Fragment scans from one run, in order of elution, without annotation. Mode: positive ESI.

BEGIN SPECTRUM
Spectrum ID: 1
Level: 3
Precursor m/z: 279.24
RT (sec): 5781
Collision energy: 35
m/z | I(rel)
----- | -----
94.968 | 56
111.002 | 30
119.148 | 43
120.987 | 44
133.062 | 35
135.031 | 51
137.112 | 68
139.096 | 27
155.135 | 32
163.183 | 33
169.138 | 115
174.959 | 91
181.054 | 36
183.166 | 222
203.166 | 259
209.240 | 46
221.149 | 1000
233.384 | 59
235.391 | 34
237.295 | 340
243.195 | 48
261.275 | 359
END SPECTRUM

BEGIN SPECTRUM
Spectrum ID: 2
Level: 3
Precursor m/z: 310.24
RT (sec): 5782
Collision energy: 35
m/z | I(rel)
----- | -----
111.025 | 93
128.991 | 107
129.998 | 196
141.240 | 72
143.007 | 71
144.101 | 57
156.309 | 172
170.146 | 91
186.059 | 109
214.032 | 103
225.275 | 92
226.455 | 47
227.219 | 47
228.112 | 381
240.131 | 121
241.917 | 143
254.160 | 149
264.239 | 64
267.114 | 122
268.301 | 171
282.179 | 871
292.241 | 1000
END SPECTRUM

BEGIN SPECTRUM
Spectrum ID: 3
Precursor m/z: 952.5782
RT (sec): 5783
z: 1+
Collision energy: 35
m/z | I(rel)
----- | -----
313.245 | 34
327.325 | 43
329.136 | 83
416.973 | 27
419.430 | 62
477.294 | 98
523.405 | 24
533.233 | 34
567.372 | 39
611.445 | 25
727.227 | 62
743.298 | 33
767.620 | 22
769.052 | 32
787.221 | 60
829.471 | 22
831.425 | 483
891.545 | 51
907.509 | 31
933.839 | 22
934.801 | 104
935.401 | 1000
END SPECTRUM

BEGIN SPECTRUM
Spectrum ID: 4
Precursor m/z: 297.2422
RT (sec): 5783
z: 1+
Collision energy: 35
m/z | I(rel)
----- | -----
197.096 | 76
239.154 | 74
243.159 | 28
261.150 | 39
279.223 | 1000
END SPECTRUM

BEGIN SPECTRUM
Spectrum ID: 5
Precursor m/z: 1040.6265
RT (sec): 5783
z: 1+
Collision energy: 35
m/z | I(rel)
----- | -----
329.199 | 255
355.219 | 44
373.213 | 23
415.332 | 47
419.372 | 84
477.311 | 223
479.293 | 82
509.318 | 23
549.019 | 43
564.240 | 44
617.268 | 144
637.335 | 56
653.631 | 71
697.315 | 73
772.999 | 31
787.408 | 62
919.355 | 291
978.702 | 33
983.406 | 74
1001.752 | 45
1022.419 | 56
1023.449 | 1000
END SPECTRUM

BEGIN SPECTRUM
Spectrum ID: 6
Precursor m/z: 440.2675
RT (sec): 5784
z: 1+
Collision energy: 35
m/z | I(rel)
----- | -----
143.021 | 124
153.024 | 127
155.077 | 105
158.953 | 201
177.085 | 225
195.106 | 100
204.222 | 163
229.113 | 108
245.172 | 292
328.263 | 149
329.299 | 125
351.367 | 278
353.376 | 224
384.159 | 133
386.884 | 295
394.142 | 243
399.275 | 258
400.322 | 116
404.147 | 233
409.306 | 246
422.311 | 1000
423.311 | 120
END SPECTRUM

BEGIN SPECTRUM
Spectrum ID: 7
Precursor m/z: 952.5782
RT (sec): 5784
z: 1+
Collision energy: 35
m/z | I(rel)
----- | -----
271.214 | 40
308.723 | 38
311.249 | 42
327.263 | 34
373.213 | 41
418.100 | 77
465.915 | 41
477.365 | 99
478.239 | 100
549.317 | 37
567.400 | 39
627.485 | 54
656.440 | 28
696.034 | 42
711.598 | 64
726.419 | 37
728.445 | 55
832.337 | 578
848.288 | 46
935.515 | 360
936.381 | 1000
937.430 | 69
END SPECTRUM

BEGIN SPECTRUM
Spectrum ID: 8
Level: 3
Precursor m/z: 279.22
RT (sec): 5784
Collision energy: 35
m/z | I(rel)
----- | -----
92.828 | 24
95.009 | 57
96.969 | 85
135.214 | 87
137.093 | 47
146.624 | 31
147.229 | 36
153.292 | 27
163.077 | 27
181.296 | 27
183.019 | 156
189.125 | 25
197.115 | 23
203.165 | 209
204.933 | 27
221.120 | 1000
221.731 | 39
233.207 | 65
235.165 | 40
237.178 | 130
243.237 | 134
261.259 | 291
END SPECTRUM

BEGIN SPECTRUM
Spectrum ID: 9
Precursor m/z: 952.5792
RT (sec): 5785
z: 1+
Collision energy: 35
m/z | I(rel)
----- | -----
310.024 | 68
327.369 | 32
329.192 | 159
353.151 | 64
373.663 | 41
416.660 | 54
441.167 | 46
478.151 | 72
521.569 | 47
524.273 | 35
642.849 | 48
655.306 | 42
697.204 | 36
698.359 | 67
728.871 | 34
742.295 | 48
831.365 | 204
832.321 | 285
892.127 | 69
935.594 | 416
936.432 | 1000
937.037 | 84
END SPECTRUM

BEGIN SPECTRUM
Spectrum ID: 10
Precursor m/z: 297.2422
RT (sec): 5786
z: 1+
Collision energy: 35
m/z | I(rel)
----- | -----
138.973 | 50
197.026 | 81
221.092 | 32
237.243 | 37
239.163 | 105
243.007 | 39
253.135 | 30
261.111 | 55
279.215 | 1000
END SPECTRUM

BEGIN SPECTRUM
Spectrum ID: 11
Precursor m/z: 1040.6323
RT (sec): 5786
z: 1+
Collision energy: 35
m/z | I(rel)
----- | -----
313.381 | 52
315.026 | 32
357.183 | 51
373.413 | 23
395.157 | 45
405.420 | 40
419.218 | 35
477.363 | 171
507.291 | 52
521.352 | 52
551.465 | 74
611.132 | 58
697.398 | 101
769.208 | 33
919.397 | 161
979.335 | 20
979.935 | 27
1009.522 | 35
1023.317 | 1000
END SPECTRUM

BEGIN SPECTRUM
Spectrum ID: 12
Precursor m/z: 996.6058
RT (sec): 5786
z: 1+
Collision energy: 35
m/z | I(rel)
----- | -----
329.352 | 113
375.391 | 128
397.208 | 37
399.390 | 48
426.952 | 104
428.240 | 57
465.312 | 46
478.446 | 179
487.340 | 61
520.089 | 39
521.443 | 68
612.229 | 101
655.260 | 48
698.126 | 68
744.717 | 106
771.361 | 65
787.885 | 78
876.633 | 210
877.390 | 225
937.494 | 56
980.382 | 1000
981.365 | 206
END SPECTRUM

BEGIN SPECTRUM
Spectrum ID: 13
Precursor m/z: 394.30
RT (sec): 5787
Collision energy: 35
m/z | I(rel)
----- | -----
147.136 | 121
181.064 | 156
195.224 | 63
220.998 | 115
227.138 | 63
252.006 | 150
261.153 | 126
279.072 | 112
281.907 | 62
283.849 | 63
332.094 | 126
335.997 | 362
339.188 | 136
341.419 | 202
345.117 | 195
348.238 | 206
350.270 | 174
353.107 | 267
359.105 | 174
363.412 | 259
376.072 | 402
376.892 | 1000
END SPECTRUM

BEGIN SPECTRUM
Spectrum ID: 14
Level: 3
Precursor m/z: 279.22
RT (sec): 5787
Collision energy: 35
m/z | I(rel)
----- | -----
95.084 | 196
96.941 | 112
105.141 | 64
109.182 | 54
110.846 | 77
121.031 | 48
123.032 | 48
132.927 | 59
137.055 | 129
144.788 | 40
169.059 | 81
172.981 | 45
175.135 | 82
181.161 | 71
183.047 | 175
197.246 | 47
203.230 | 237
209.293 | 38
221.163 | 1000
237.381 | 202
243.309 | 212
261.275 | 360
END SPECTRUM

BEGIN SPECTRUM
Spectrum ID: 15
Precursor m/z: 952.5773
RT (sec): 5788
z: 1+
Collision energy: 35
m/z | I(rel)
----- | -----
306.777 | 36
329.231 | 25
330.371 | 39
341.076 | 23
419.122 | 39
486.282 | 33
523.621 | 31
549.014 | 23
594.484 | 22
608.965 | 26
697.977 | 44
700.295 | 45
727.378 | 38
830.894 | 37
831.653 | 157
832.345 | 159
847.195 | 35
848.211 | 29
917.729 | 31
918.449 | 27
935.496 | 282
936.444 | 1000
END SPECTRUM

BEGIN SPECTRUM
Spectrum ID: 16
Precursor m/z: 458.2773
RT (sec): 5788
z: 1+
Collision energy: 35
m/z | I(rel)
----- | -----
154.921 | 150
166.969 | 40
207.104 | 36
225.154 | 74
251.134 | 90
300.080 | 78
373.336 | 41
394.378 | 57
395.172 | 134
398.478 | 37
399.310 | 77
404.276 | 48
405.423 | 60
407.251 | 49
408.872 | 88
409.481 | 236
411.998 | 41
423.471 | 252
427.247 | 192
439.361 | 252
440.234 | 720
441.252 | 1000
END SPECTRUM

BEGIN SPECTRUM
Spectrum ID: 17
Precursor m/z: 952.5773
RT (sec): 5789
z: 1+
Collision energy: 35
m/z | I(rel)
----- | -----
329.336 | 109
330.144 | 43
374.345 | 72
406.914 | 40
433.241 | 48
442.436 | 35
477.187 | 45
478.977 | 84
522.130 | 56
549.374 | 67
568.266 | 63
569.478 | 40
593.869 | 40
623.303 | 41
700.050 | 83
729.216 | 76
745.764 | 37
832.304 | 188
833.285 | 256
892.629 | 51
936.006 | 125
937.369 | 1000
END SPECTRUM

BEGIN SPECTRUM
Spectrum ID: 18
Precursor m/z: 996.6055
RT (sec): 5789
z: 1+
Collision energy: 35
m/z | I(rel)
----- | -----
311.363 | 104
313.272 | 58
330.337 | 56
331.233 | 96
431.213 | 114
477.393 | 160
478.446 | 80
479.352 | 59
550.236 | 116
569.242 | 110
653.136 | 54
655.187 | 156
701.456 | 74
745.229 | 75
787.454 | 104
788.554 | 63
876.420 | 163
877.328 | 274
891.841 | 108
904.660 | 60
980.406 | 1000
981.463 | 295
END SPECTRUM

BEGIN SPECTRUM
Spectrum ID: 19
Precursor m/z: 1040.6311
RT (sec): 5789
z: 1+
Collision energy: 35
m/z | I(rel)
----- | -----
397.031 | 183
419.203 | 99
477.411 | 111
503.340 | 281
552.113 | 186
579.215 | 209
697.083 | 88
740.850 | 167
769.532 | 98
919.296 | 1000
931.444 | 159
935.343 | 155
1013.579 | 424
1019.436 | 324
1023.375 | 763
END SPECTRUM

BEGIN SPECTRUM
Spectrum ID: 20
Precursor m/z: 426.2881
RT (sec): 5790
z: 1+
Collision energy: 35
m/z | I(rel)
----- | -----
154.924 | 195
158.972 | 256
173.006 | 50
185.016 | 77
204.163 | 48
227.018 | 64
245.187 | 91
252.971 | 120
265.236 | 49
281.345 | 104
288.234 | 48
297.171 | 68
339.257 | 184
351.160 | 87
352.203 | 50
357.201 | 233
366.041 | 62
380.185 | 134
380.985 | 70
391.451 | 61
398.053 | 77
408.290 | 1000
END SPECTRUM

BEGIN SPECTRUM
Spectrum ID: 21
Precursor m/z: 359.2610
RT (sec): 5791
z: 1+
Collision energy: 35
m/z | I(rel)
----- | -----
246.965 | 36
265.334 | 126
341.328 | 1000
END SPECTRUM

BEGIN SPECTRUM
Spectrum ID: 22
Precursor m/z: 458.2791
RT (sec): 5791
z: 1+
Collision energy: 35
m/z | I(rel)
----- | -----
156.168 | 157
204.890 | 139
206.159 | 106
209.208 | 136
229.222 | 78
255.256 | 102
273.090 | 152
343.279 | 110
363.111 | 168
364.223 | 99
371.360 | 83
381.215 | 211
389.431 | 88
391.250 | 267
404.725 | 84
409.068 | 750
412.243 | 76
422.681 | 160
427.207 | 93
440.398 | 754
441.093 | 1000
450.034 | 72
END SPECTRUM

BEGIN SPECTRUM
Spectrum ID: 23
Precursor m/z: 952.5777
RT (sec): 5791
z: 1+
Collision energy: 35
m/z | I(rel)
----- | -----
325.946 | 44
329.252 | 46
330.205 | 188
358.291 | 48
375.815 | 180
400.104 | 49
419.095 | 77
478.656 | 97
520.930 | 43
543.539 | 57
610.031 | 36
655.175 | 34
699.651 | 72
743.319 | 127
805.234 | 55
831.148 | 77
832.259 | 619
833.357 | 240
849.395 | 80
862.429 | 35
936.344 | 1000
937.435 | 899
END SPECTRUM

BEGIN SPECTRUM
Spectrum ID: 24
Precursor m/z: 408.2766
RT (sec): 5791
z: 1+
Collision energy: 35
m/z | I(rel)
----- | -----
140.890 | 111
183.209 | 140
209.922 | 96
219.108 | 99
220.959 | 162
231.270 | 108
245.217 | 115
265.266 | 252
294.064 | 114
319.061 | 86
328.359 | 108
329.255 | 111
337.079 | 239
341.203 | 167
343.089 | 141
354.810 | 250
357.077 | 82
358.990 | 363
367.120 | 126
372.752 | 286
377.040 | 126
390.365 | 1000
END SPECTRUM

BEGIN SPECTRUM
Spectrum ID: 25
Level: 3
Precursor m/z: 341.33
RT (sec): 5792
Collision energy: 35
m/z | I(rel)
----- | -----
109.111 | 208
110.927 | 98
121.077 | 617
135.078 | 251
144.491 | 96
147.080 | 133
158.935 | 670
165.127 | 207
173.067 | 196
185.175 | 205
187.178 | 132
190.884 | 156
228.814 | 102
233.215 | 1000
241.470 | 130
243.378 | 151
245.252 | 168
247.325 | 487
249.692 | 158
251.346 | 803
263.217 | 156
323.269 | 959
END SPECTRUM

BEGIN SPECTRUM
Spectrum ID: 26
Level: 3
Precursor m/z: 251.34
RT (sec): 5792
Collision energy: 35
m/z | I(rel)
----- | -----
78.961 | 461
83.108 | 605
85.158 | 338
93.020 | 332
97.047 | 1000
106.857 | 407
110.932 | 190
121.012 | 479
122.948 | 667
137.223 | 351
192.838 | 92
205.423 | 183
232.970 | 482
END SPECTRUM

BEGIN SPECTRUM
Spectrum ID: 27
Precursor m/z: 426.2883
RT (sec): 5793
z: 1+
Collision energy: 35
m/z | I(rel)
----- | -----
133.063 | 64
166.120 | 83
168.972 | 65
198.932 | 99
244.043 | 130
246.986 | 63
254.113 | 67
278.013 | 71
281.201 | 257
299.895 | 45
314.299 | 105
328.356 | 171
335.337 | 46
340.965 | 248
366.084 | 165
377.290 | 165
379.463 | 57
385.257 | 77
390.911 | 53
391.931 | 86
407.264 | 179
408.343 | 1000
END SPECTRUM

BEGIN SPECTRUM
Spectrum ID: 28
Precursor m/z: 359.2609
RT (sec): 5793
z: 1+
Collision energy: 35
m/z | I(rel)
----- | -----
233.180 | 22
251.312 | 271
265.240 | 101
315.234 | 52
323.298 | 43
341.236 | 1000
END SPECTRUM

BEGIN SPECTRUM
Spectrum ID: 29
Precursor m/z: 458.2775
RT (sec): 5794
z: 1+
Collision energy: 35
m/z | I(rel)
----- | -----
186.844 | 150
189.141 | 114
210.967 | 375
237.042 | 325
312.777 | 46
386.954 | 92
388.880 | 148
391.280 | 278
400.493 | 79
409.398 | 205
422.152 | 82
423.120 | 61
427.199 | 287
440.269 | 1000
441.406 | 147
END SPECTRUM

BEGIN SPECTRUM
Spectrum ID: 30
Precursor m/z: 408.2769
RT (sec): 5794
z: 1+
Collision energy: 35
m/z | I(rel)
----- | -----
145.183 | 103
160.860 | 163
163.201 | 80
204.931 | 37
259.268 | 52
265.161 | 222
273.119 | 65
278.146 | 54
288.268 | 53
292.193 | 62
299.319 | 49
321.336 | 61
323.294 | 144
341.320 | 59
342.822 | 104
359.162 | 224
373.238 | 277
374.279 | 120
380.336 | 212
381.409 | 54
390.168 | 1000
391.046 | 189
END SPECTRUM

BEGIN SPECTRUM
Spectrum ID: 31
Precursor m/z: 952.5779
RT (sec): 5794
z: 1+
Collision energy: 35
m/z | I(rel)
----- | -----
321.291 | 254
399.771 | 272
446.471 | 286
477.286 | 180
479.288 | 741
485.940 | 129
525.343 | 480
534.268 | 255
549.402 | 222
595.013 | 118
653.177 | 347
727.534 | 292
769.624 | 308
788.289 | 367
831.075 | 393
832.464 | 1000
833.228 | 238
848.330 | 192
893.433 | 576
936.192 | 799
936.983 | 943
937.706 | 723
END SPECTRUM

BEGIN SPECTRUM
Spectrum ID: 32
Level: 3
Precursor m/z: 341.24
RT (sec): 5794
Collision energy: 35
m/z | I(rel)
----- | -----
106.846 | 89
108.895 | 114
120.881 | 74
135.117 | 342
137.152 | 33
149.031 | 77
151.499 | 151
159.008 | 89
172.391 | 47
173.033 | 333
183.235 | 52
185.221 | 52
215.073 | 35
216.030 | 43
233.205 | 401
235.148 | 92
247.234 | 91
251.389 | 1000
299.273 | 72
313.344 | 78
322.277 | 65
323.364 | 553
END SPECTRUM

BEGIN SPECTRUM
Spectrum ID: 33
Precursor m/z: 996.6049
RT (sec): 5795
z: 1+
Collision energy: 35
m/z | I(rel)
----- | -----
329.291 | 90
339.046 | 35
353.337 | 45
373.168 | 36
415.002 | 34
477.327 | 183
485.133 | 47
489.276 | 41
503.119 | 36
505.193 | 39
520.744 | 46
567.526 | 34
609.302 | 41
611.390 | 88
715.443 | 32
741.221 | 48
743.245 | 42
771.539 | 68
787.361 | 57
831.487 | 38
875.359 | 360
979.307 | 1000
END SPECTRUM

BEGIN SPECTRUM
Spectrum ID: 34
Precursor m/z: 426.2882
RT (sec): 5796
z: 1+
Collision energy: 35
m/z | I(rel)
----- | -----
135.078 | 137
179.075 | 107
201.066 | 99
259.919 | 57
263.313 | 63
288.105 | 53
308.058 | 58
322.788 | 200
339.275 | 296
343.978 | 116
356.874 | 51
360.343 | 64
364.033 | 187
365.447 | 115
373.015 | 47
380.178 | 187
383.983 | 58
395.302 | 112
405.015 | 359
408.209 | 1000
409.280 | 219
END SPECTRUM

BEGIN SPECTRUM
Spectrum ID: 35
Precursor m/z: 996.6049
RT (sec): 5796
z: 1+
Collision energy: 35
m/z | I(rel)
----- | -----
325.385 | 76
331.295 | 120
334.172 | 57
400.246 | 74
419.335 | 105
443.061 | 59
476.232 | 65
478.433 | 179
515.087 | 74
565.824 | 109
619.530 | 117
655.455 | 83
744.235 | 70
771.338 | 116
784.959 | 96
832.621 | 102
875.282 | 679
876.352 | 378
951.322 | 99
970.512 | 79
979.216 | 1000
980.400 | 890
END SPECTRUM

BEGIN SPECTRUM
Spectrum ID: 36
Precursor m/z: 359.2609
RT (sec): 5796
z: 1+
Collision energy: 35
m/z | I(rel)
----- | -----
247.199 | 59
251.303 | 389
265.230 | 131
315.361 | 36
323.258 | 27
341.245 | 1000
END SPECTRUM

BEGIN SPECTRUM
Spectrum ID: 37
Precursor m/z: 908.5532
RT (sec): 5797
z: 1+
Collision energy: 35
m/z | I(rel)
----- | -----
271.180 | 30
309.174 | 27
329.366 | 53
330.937 | 26
339.190 | 21
371.373 | 21
373.390 | 84
397.270 | 31
401.086 | 25
415.278 | 36
477.046 | 57
507.330 | 25
521.320 | 48
609.275 | 41
611.487 | 31
699.392 | 48
787.180 | 456
847.611 | 31
853.706 | 37
890.771 | 52
891.464 | 1000
END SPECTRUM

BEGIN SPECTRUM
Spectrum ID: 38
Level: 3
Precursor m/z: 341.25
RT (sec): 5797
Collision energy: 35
m/z | I(rel)
----- | -----
109.142 | 56
111.125 | 134
120.995 | 315
133.100 | 87
135.017 | 207
145.175 | 74
151.154 | 63
158.963 | 368
161.247 | 52
173.022 | 287
187.137 | 233
215.268 | 68
233.161 | 807
235.308 | 107
245.108 | 51
247.239 | 609
251.334 | 1000
273.174 | 57
285.304 | 106
297.374 | 73
299.375 | 76
323.054 | 483
END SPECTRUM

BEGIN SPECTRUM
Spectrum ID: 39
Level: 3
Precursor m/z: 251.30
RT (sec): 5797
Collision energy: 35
m/z | I(rel)
----- | -----
78.894 | 144
80.942 | 319
82.980 | 379
85.091 | 197
97.108 | 1000
106.956 | 304
109.141 | 336
121.045 | 613
122.844 | 566
125.534 | 137
135.016 | 464
140.707 | 98
155.482 | 165
168.829 | 322
190.937 | 527
233.117 | 528
END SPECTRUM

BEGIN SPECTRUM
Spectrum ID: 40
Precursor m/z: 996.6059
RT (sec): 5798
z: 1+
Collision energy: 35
m/z | I(rel)
----- | -----
329.324 | 241
355.312 | 53
373.352 | 61
417.207 | 36
477.374 | 158
520.973 | 42
567.488 | 38
595.140 | 54
611.120 | 36
636.105 | 41
652.615 | 50
697.412 | 36
739.193 | 32
771.240 | 32
787.230 | 45
787.832 | 51
800.908 | 44
857.308 | 31
875.420 | 436
935.481 | 89
979.382 | 1000
980.003 | 55
END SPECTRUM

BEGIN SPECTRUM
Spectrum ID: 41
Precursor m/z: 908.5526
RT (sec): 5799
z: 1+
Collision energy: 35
m/z | I(rel)
----- | -----
310.714 | 42
327.215 | 33
329.223 | 97
353.400 | 55
371.066 | 29
401.372 | 31
419.390 | 25
440.882 | 28
477.245 | 139
521.053 | 57
567.201 | 71
609.018 | 22
611.358 | 50
627.209 | 23
683.350 | 57
697.451 | 31
699.141 | 24
743.181 | 66
786.180 | 27
787.231 | 469
803.100 | 40
891.291 | 1000
END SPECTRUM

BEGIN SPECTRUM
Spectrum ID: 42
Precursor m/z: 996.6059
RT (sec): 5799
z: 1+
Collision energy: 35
m/z | I(rel)
----- | -----
300.230 | 70
329.307 | 205
329.922 | 126
330.757 | 83
397.718 | 136
464.259 | 135
477.433 | 69
478.527 | 63
505.304 | 54
521.177 | 167
522.204 | 98
567.980 | 72
596.519 | 76
654.628 | 65
697.151 | 67
727.424 | 65
831.353 | 174
875.432 | 656
876.424 | 673
935.466 | 74
979.445 | 1000
980.339 | 731
END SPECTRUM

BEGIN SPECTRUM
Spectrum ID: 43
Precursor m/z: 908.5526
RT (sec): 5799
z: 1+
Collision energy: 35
m/z | I(rel)
----- | -----
329.146 | 92
374.115 | 31
397.411 | 26
416.858 | 75
469.189 | 41
477.195 | 210
478.321 | 31
568.521 | 40
578.086 | 32
608.553 | 39
624.331 | 42
638.481 | 57
744.244 | 52
787.278 | 242
788.390 | 358
847.646 | 38
848.463 | 62
867.422 | 26
873.680 | 52
874.296 | 26
891.303 | 214
892.398 | 1000
END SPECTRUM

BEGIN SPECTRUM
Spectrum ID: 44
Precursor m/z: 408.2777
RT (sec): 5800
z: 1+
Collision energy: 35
m/z | I(rel)
----- | -----
159.068 | 200
221.220 | 260
243.059 | 173
287.173 | 235
327.175 | 518
341.298 | 792
345.022 | 249
359.162 | 680
363.950 | 271
367.179 | 913
372.978 | 520
376.996 | 119
390.255 | 1000
END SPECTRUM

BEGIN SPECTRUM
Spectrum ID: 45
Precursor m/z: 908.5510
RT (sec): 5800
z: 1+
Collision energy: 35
m/z | I(rel)
----- | -----
311.213 | 23
313.138 | 34
329.189 | 79
359.057 | 35
414.992 | 58
419.219 | 38
477.270 | 66
521.307 | 45
611.424 | 22
653.143 | 31
655.447 | 23
671.279 | 26
683.220 | 74
699.506 | 31
741.417 | 34
743.508 | 57
787.313 | 578
847.255 | 39
890.895 | 83
891.499 | 1000
END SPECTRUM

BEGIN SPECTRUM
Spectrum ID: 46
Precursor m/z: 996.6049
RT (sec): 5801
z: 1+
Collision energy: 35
m/z | I(rel)
----- | -----
295.188 | 41
309.309 | 22
329.216 | 112
357.291 | 59
477.391 | 92
551.326 | 36
573.129 | 31
593.388 | 79
609.250 | 100
831.102 | 21
872.974 | 25
875.333 | 322
935.244 | 58
979.319 | 1000
980.185 | 49
END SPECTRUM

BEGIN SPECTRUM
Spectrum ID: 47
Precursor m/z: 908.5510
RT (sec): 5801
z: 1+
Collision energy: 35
m/z | I(rel)
----- | -----
329.260 | 62
330.402 | 64
340.037 | 25
354.774 | 23
374.314 | 66
381.419 | 32
401.256 | 32
477.045 | 30
478.167 | 101
521.227 | 40
524.093 | 32
654.230 | 135
697.231 | 34
700.602 | 37
787.410 | 320
788.344 | 275
845.318 | 28
847.742 | 28
848.550 | 79
849.637 | 26
891.257 | 253
892.340 | 1000
END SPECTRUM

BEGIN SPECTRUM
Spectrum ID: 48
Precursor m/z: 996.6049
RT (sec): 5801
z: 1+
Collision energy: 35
m/z | I(rel)
----- | -----
293.218 | 72
322.778 | 83
337.064 | 101
355.187 | 72
476.328 | 140
477.574 | 324
478.467 | 80
501.565 | 82
507.467 | 210
521.315 | 71
523.120 | 70
637.642 | 64
639.563 | 86
640.622 | 153
655.603 | 93
671.777 | 80
744.340 | 100
875.158 | 577
876.454 | 509
892.276 | 91
979.546 | 1000
980.496 | 661
END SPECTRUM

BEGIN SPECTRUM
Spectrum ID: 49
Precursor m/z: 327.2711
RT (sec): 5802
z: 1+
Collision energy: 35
m/z | I(rel)
----- | -----
96.949 | 21
111.146 | 21
143.884 | 23
199.935 | 21
213.997 | 72
228.098 | 44
250.255 | 49
279.175 | 49
282.136 | 43
292.275 | 45
297.212 | 75
310.259 | 1000
311.211 | 22
END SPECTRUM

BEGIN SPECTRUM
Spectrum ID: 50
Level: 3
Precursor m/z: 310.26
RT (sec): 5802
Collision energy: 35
m/z | I(rel)
----- | -----
128.896 | 350
129.855 | 174
140.864 | 51
141.966 | 191
142.796 | 62
155.022 | 76
155.989 | 91
169.127 | 132
169.971 | 72
184.122 | 86
198.166 | 75
214.140 | 56
250.082 | 74
254.419 | 120
264.289 | 51
267.418 | 72
268.225 | 361
275.382 | 71
281.584 | 171
282.285 | 1000
292.292 | 941
300.172 | 113
END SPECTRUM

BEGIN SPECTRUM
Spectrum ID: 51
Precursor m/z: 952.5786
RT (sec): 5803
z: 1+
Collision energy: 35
m/z | I(rel)
----- | -----
329.310 | 68
353.192 | 32
373.191 | 32
397.132 | 26
415.388 | 26
445.307 | 20
477.246 | 108
521.114 | 48
727.480 | 45
740.996 | 30
743.454 | 28
787.081 | 47
831.392 | 417
847.380 | 25
891.423 | 32
934.578 | 50
935.445 | 1000
END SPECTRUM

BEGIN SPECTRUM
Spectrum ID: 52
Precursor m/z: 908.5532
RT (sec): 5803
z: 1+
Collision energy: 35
m/z | I(rel)
----- | -----
329.256 | 158
330.188 | 59
357.189 | 37
374.263 | 58
376.145 | 44
419.046 | 41
477.461 | 45
478.181 | 64
522.008 | 33
524.377 | 46
568.244 | 44
684.342 | 46
700.245 | 45
741.115 | 38
744.124 | 40
785.425 | 43
787.405 | 189
788.304 | 541
848.596 | 48
891.483 | 453
892.327 | 1000
892.947 | 73
END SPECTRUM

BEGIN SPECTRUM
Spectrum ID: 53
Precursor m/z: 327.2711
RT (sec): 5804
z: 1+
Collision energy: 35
m/z | I(rel)
----- | -----
214.118 | 57
228.186 | 53
279.184 | 23
282.262 | 25
297.197 | 48
310.265 | 1000
END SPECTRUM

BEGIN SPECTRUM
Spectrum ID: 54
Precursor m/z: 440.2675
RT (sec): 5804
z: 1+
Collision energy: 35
m/z | I(rel)
----- | -----
144.917 | 146
162.976 | 200
245.250 | 93
257.208 | 177
281.123 | 132
311.214 | 116
328.218 | 124
337.056 | 102
339.325 | 155
340.252 | 88
351.252 | 109
353.236 | 132
355.367 | 210
357.228 | 196
383.966 | 145
386.996 | 95
391.263 | 181
403.324 | 186
404.194 | 321
409.502 | 110
422.293 | 1000
423.351 | 319
END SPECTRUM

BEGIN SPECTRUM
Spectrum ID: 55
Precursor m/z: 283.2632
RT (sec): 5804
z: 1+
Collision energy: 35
m/z | I(rel)
----- | -----
95.127 | 96
100.941 | 62
109.134 | 46
110.978 | 40
120.996 | 107
123.047 | 32
135.128 | 139
136.954 | 43
138.964 | 53
149.157 | 110
151.066 | 65
163.152 | 80
165.069 | 52
177.100 | 69
191.163 | 55
211.225 | 34
225.008 | 111
237.228 | 64
239.246 | 80
241.144 | 35
247.198 | 566
265.189 | 1000
END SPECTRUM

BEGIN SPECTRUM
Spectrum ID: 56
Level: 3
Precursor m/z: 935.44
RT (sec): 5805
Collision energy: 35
m/z | I(rel)
----- | -----
477.250 | 1000
515.454 | 195
522.891 | 212
546.877 | 117
567.536 | 417
683.786 | 499
699.546 | 643
787.302 | 391
831.322 | 456
END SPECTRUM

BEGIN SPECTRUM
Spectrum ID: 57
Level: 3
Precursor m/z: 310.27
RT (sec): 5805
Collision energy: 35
m/z | I(rel)
----- | -----
100.857 | 91
126.953 | 120
128.723 | 218
136.866 | 91
140.904 | 151
142.046 | 79
142.848 | 86
156.072 | 191
168.717 | 141
180.277 | 80
191.603 | 100
196.074 | 83
199.949 | 193
242.176 | 73
251.337 | 113
254.181 | 248
260.182 | 106
267.979 | 340
281.276 | 110
282.123 | 454
285.553 | 100
292.275 | 1000
END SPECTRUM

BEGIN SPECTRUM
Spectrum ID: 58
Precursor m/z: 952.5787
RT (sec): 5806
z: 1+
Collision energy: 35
m/z | I(rel)
----- | -----
311.109 | 54
312.985 | 23
329.180 | 93
355.139 | 35
433.195 | 44
477.444 | 65
485.336 | 23
489.113 | 31
523.109 | 23
548.743 | 24
611.209 | 27
696.208 | 28
697.302 | 40
831.433 | 413
891.317 | 21
934.648 | 41
935.413 | 1000
936.177 | 23
END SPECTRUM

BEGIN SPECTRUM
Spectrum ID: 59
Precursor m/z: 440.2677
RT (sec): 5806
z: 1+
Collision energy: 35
m/z | I(rel)
----- | -----
159.126 | 83
195.054 | 74
232.995 | 87
242.101 | 90
245.295 | 82
254.053 | 87
265.299 | 85
320.257 | 84
327.162 | 74
346.368 | 62
349.231 | 105
351.139 | 89
353.388 | 106
357.073 | 100
370.890 | 106
379.777 | 93
386.875 | 227
399.315 | 61
404.742 | 286
408.779 | 280
422.383 | 1000
423.269 | 86
END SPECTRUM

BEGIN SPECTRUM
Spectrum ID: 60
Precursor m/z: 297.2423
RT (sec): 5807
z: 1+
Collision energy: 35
m/z | I(rel)
----- | -----
139.065 | 72
197.023 | 69
211.042 | 32
221.214 | 51
239.148 | 135
243.020 | 28
253.171 | 20
254.751 | 20
261.072 | 44
279.176 | 1000
END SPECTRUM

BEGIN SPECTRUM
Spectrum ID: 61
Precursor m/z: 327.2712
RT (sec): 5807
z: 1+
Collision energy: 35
m/z | I(rel)
----- | -----
143.141 | 29
144.997 | 20
213.090 | 24
214.159 | 59
228.186 | 55
250.266 | 21
281.348 | 20
282.264 | 29
292.341 | 41
297.179 | 33
310.226 | 1000
311.090 | 24
END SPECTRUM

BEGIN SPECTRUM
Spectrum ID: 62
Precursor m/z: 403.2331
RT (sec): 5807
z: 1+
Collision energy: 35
m/z | I(rel)
----- | -----
150.979 | 23
152.855 | 128
273.035 | 133
293.172 | 21
328.157 | 30
329.030 | 1000
361.058 | 61
385.103 | 159
END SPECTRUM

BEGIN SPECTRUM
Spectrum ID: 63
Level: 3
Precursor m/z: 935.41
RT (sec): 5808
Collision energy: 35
m/z | I(rel)
----- | -----
290.736 | 276
329.486 | 132
520.851 | 218
597.286 | 111
670.969 | 381
727.490 | 83
787.428 | 104
831.339 | 1000
END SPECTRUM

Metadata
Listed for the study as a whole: food metagenome, blank sample
MS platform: LTQ-FT (Thermo Fisher Scientific)
Sample: organism: food metagenome; food: Lactic acid bacteria beverages
Project: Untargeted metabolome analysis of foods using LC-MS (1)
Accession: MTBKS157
